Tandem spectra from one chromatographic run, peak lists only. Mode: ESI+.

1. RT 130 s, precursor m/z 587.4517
         ProductMz Relative intensity
-------------------------------------
           59.0644                 24
           97.0790                 22
           99.0904                 79
          470.2618                 39
          471.1145                 29
          502.2572                 60
          525.2419                 72
          525.2617                100
          526.2031                 81
          529.3555                 41
          531.1067                 21
          531.1252                 83
          531.1553                 31
          570.3037                 21

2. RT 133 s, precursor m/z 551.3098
         ProductMz Relative intensity
-------------------------------------
          119.0855                 12
          120.0885                  9
          295.1942                 12
          464.3167                 10
          491.2284                  6
          493.3489                  5
          533.2825                 10
          534.2820                100
          551.3138                 35

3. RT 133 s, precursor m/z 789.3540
         ProductMz Relative intensity
-------------------------------------
          301.1380                 12
          455.1343                 16
          511.1974                100
          604.5415                 10
          789.3505                 68

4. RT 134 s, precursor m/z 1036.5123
         ProductMz Relative intensity
-------------------------------------
          397.2007                  6
          411.1825                  3
          506.3558                 15
          531.2726                100
          547.2717                  5
          548.2983                 44
         1036.5087                 66

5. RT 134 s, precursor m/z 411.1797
         ProductMz Relative intensity
-------------------------------------
          133.0640                 44
          159.0735                  5
          171.0743                  5
          261.1171                  4
          282.1665                  6
          307.3145                  5
          310.1713                 91
          310.1946                  5
          351.1992                 17
          370.2279                  7
          375.3388                  5
          393.1619                  7
          394.3074                  7
          411.1773                100

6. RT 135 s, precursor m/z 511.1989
         ProductMz Relative intensity
-------------------------------------
          104.1069                  6
          124.9996                  1
          184.0725                 25
          185.0754                  6
          325.2250                  1
          455.1342                 21
          493.3470                 11
          494.2437                  1
          511.1982                100

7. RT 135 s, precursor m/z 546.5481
         ProductMz Relative intensity
-------------------------------------
          146.9809                 19
          341.3036                 33
          443.2456                  4
          487.2780                100
          529.2578                  3

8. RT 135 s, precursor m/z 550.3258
         ProductMz Relative intensity
-------------------------------------
          119.0850                 17
          120.0881                  8
          133.0640                  3
          264.1305                  4
          398.2062                  4
          399.2076                  5
          413.1882                  4
          490.2185                  4
          492.3436                  5
          532.2805                  4
          533.2802                100

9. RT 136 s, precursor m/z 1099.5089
         ProductMz Relative intensity
-------------------------------------
          510.3604                  6
          569.2288                100
         1003.4777                  3
         1003.5198                  5
         1039.4766                  6
         1099.5039                 46

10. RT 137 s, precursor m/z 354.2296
         ProductMz Relative intensity
-------------------------------------
          103.0771                  4
          168.9770                  3
          294.2025                  6
          295.1926                100
          296.1971                  5
          313.2083                  4
          319.2622                  3

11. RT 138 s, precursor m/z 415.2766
         ProductMz Relative intensity
-------------------------------------
          119.0856                 10
          295.1948                100
          313.2069                  4
          355.2150                 21
          415.2800                 16

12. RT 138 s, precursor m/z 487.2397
         ProductMz Relative intensity
-------------------------------------
          176.9922                  6
          235.1095                  6
          281.0673                  5
          426.2468                  9
          443.2564                 18
          444.2555                100
          487.2379                 37

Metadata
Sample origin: Mus musculus
Strain: C57BL/6
Treatment: high-fat diet
Time: 24 weeks of age
Material: sciatic nerve
Dataset: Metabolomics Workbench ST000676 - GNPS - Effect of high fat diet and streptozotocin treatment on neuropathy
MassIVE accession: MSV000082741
